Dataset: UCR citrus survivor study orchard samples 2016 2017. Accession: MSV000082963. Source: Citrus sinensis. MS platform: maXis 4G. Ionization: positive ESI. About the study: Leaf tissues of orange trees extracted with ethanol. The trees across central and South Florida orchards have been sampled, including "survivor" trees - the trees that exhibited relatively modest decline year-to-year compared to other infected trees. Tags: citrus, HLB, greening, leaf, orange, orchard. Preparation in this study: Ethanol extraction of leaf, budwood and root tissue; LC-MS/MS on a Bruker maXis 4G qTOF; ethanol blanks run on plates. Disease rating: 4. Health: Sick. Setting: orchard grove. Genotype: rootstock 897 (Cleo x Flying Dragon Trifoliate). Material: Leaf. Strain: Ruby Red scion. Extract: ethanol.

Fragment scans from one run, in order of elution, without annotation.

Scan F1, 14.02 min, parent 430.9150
{"mzs": [90.976,107.969,133.087,158.963,184.894,226.951,258.892,389.277,413.345,429.002],
 "intensities": [25,7,9,50,11,100,11,8,8,7]}

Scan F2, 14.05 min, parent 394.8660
{"mzs": [89.052,90.978,151.042,158.966,170.022,226.953,388.178,393.165,393.204,393.300],
 "intensities": [11,52,11,84,12,100,11,12,15,13]}

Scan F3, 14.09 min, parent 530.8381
{"mzs": [90.978,158.965,190.975,192.943,200.945,216.926,226.952,252.876,294.213,352.820],
 "intensities": [19,13,10,8,12,8,100,10,8,8]}

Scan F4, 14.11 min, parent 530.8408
{"mzs": [90.978,132.986,158.965,161.022,213.027,216.927,226.951,268.953,306.908,378.802],
 "intensities": [27,14,59,8,8,10,100,9,9,8]}

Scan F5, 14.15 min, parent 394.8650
{"mzs": [90.977,109.935,158.967,166.163,190.903,226.896,226.951,298.900,393.212,393.296],
 "intensities": [68,13,25,14,16,19,100,12,21,20]}

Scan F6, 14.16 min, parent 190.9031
{"mzs": [105.053,108.908,124.036,132.058,135.059,149.110,149.929,150.085,151.090,164.066],
 "intensities": [91,65,71,74,100,71,53,65,82,65]}

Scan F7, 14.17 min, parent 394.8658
{"mzs": [80.944,90.977,158.871,158.964,190.903,226.951,227.962,326.876,349.174,393.205],
 "intensities": [11,69,14,100,12,96,12,10,11,30]}

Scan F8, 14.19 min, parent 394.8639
{"mzs": [90.976,107.966,113.078,158.965,182.895,226.954,246.884,376.284,393.217,393.301],
 "intensities": [59,16,12,28,11,100,12,8,16,35]}

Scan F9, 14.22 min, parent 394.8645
{"mzs": [90.977,98.916,158.965,213.844,226.798,226.952,284.809,366.371,393.223,393.298],
 "intensities": [59,16,72,16,14,100,12,11,16,34]}

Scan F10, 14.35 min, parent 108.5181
{"mzs": [96.152,99.513],
 "intensities": [47,100]}

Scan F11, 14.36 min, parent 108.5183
{"mzs": [98.950,108.522],
 "intensities": [81,100]}

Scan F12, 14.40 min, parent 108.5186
{"mzs": [92.050,106.015],
 "intensities": [100,81]}

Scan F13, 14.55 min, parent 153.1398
{"mzs": [95.061,112.087,112.115,113.111,118.971,121.024,136.087,137.095,153.138],
 "intensities": [5,3,3,4,3,5,9,4,100]}

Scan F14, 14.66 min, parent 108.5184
{"mzs": [77.999,86.008,87.005,88.006,88.061,95.011,96.011,97.010,98.013,100.015],
 "intensities": [9,10,57,9,6,11,58,27,100,16]}

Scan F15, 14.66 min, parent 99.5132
{"mzs": [74.939,79.000,87.004,88.006,89.004,92.948,96.010,97.011,98.007],
 "intensities": [3,6,4,39,6,2,10,100,12]}

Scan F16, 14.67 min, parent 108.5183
{"mzs": [86.012,87.005,90.950,95.013,96.011,97.010,98.015,100.016,101.013,106.016],
 "intensities": [10,100,12,16,84,13,77,13,8,23]}

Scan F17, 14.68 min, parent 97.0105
{"mzs": [86.017,87.005,94.015,95.014,95.064,97.011],
 "intensities": [34,100,31,25,13,23]}

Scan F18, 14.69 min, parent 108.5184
{"mzs": [77.999,86.006,87.005,95.014,96.010,97.010,98.015,99.015,99.947,105.018],
 "intensities": [9,9,100,4,95,6,26,6,9,11]}

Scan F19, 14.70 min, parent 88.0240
{"mzs": [78.000,85.006,86.007],
 "intensities": [92,66,100]}

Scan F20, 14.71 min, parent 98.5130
{"mzs": [78.001,87.006,87.043,88.004,90.949,94.993,95.013,96.010,97.012],
 "intensities": [10,100,3,2,3,2,9,61,32]}

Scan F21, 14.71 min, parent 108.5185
{"mzs": [78.001,86.008,87.005,95.012,96.010,97.011,98.013,99.015,104.021,105.017],
 "intensities": [10,12,100,10,85,6,15,6,7,15]}

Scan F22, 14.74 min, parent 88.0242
{"mzs": [86.008,86.508],
 "intensities": [100,22]}

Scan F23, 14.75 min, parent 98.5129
{"mzs": [77.023,77.999,87.005,89.005,90.009,90.949,95.013,96.010,97.009],
 "intensities": [2,4,100,3,2,4,6,83,8]}

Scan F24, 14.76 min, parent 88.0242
{"mzs": [77.999,82.999,86.008],
 "intensities": [17,9,100]}

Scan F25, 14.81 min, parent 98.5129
{"mzs": [82.998,86.009,87.005,88.005,90.949,95.013,96.010,97.010],
 "intensities": [3,6,100,3,5,9,84,11]}

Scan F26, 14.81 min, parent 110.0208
{"mzs": [78.000,86.008,87.005,95.013,96.010,97.011,98.015,99.014,105.016,110.020],
 "intensities": [7,4,100,4,71,3,8,27,8,7]}

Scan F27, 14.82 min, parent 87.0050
{"mzs": [77.000,85.010,87.005],
 "intensities": [100,51,45]}

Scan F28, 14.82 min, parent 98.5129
{"mzs": [78.000,82.998,86.008,87.005,90.949,95.012,96.010,97.010],
 "intensities": [10,2,5,100,6,4,77,5]}

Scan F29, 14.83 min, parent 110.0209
{"mzs": [78.000,86.007,87.005,95.012,96.010,98.015,99.014,105.016,108.018,110.021],
 "intensities": [10,5,100,5,81,8,28,8,6,10]}

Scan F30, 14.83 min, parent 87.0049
{"mzs": [86.008,87.004,87.120],
 "intensities": [100,22,7]}

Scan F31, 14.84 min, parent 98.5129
{"mzs": [78.000,86.008,87.005,90.952,95.012,96.010,97.010],
 "intensities": [3,5,94,3,5,100,4]}

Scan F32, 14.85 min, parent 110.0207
{"mzs": [78.000,86.008,87.005,96.010,97.011,98.015,99.014,99.948,105.016,110.021],
 "intensities": [9,3,100,69,3,6,22,2,7,7]}

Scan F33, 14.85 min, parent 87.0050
{"mzs": [85.890,85.966,86.006,87.003],
 "intensities": [11,9,100,30]}

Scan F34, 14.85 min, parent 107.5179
{"mzs": [86.007,87.005,89.940,94.961,95.012,95.076,96.009,97.952,98.016,106.007],
 "intensities": [100,44,6,6,67,7,13,16,12,9]}

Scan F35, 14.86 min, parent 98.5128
{"mzs": [77.999,86.008,87.005,88.006,90.949,95.012,96.010,97.013],
 "intensities": [5,4,100,2,9,6,86,3]}

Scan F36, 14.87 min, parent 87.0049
{"mzs": [77.001,87.005],
 "intensities": [42,100]}

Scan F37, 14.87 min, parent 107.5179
{"mzs": [77.999,81.999,86.007,87.005,95.013,96.010,97.950,98.010],
 "intensities": [10,11,100,53,64,19,10,12]}

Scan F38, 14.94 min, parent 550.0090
{"mzs": [115.959,133.971,247.930,250.911,525.997,526.929,526.992,527.494,527.991,538.503],
 "intensities": [19,36,6,5,7,6,100,34,12,13]}

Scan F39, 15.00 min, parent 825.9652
{"mzs": [245.899,263.902,357.908,583.926,693.949,700.794,706.863,711.959,821.928,825.976],
 "intensities": [15,19,16,18,18,17,16,16,19,100]}

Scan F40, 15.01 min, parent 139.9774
{"mzs": [81.050,97.970,99.946,108.960,113.965,118.945,125.958,126.974,131.977,136.952],
 "intensities": [16,100,26,14,64,17,16,34,48,14]}

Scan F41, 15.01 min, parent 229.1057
{"mzs": [114.977,128.951,131.978,135.948,136.956,146.966,163.939,181.952,186.959,204.966],
 "intensities": [15,17,14,14,12,13,53,100,44,33]}

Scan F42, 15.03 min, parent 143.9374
{"mzs": [97.969,101.075,113.964,115.979,116.975,121.967,122.016,128.947,131.976,141.956],
 "intensities": [100,16,61,22,14,35,21,17,39,25]}
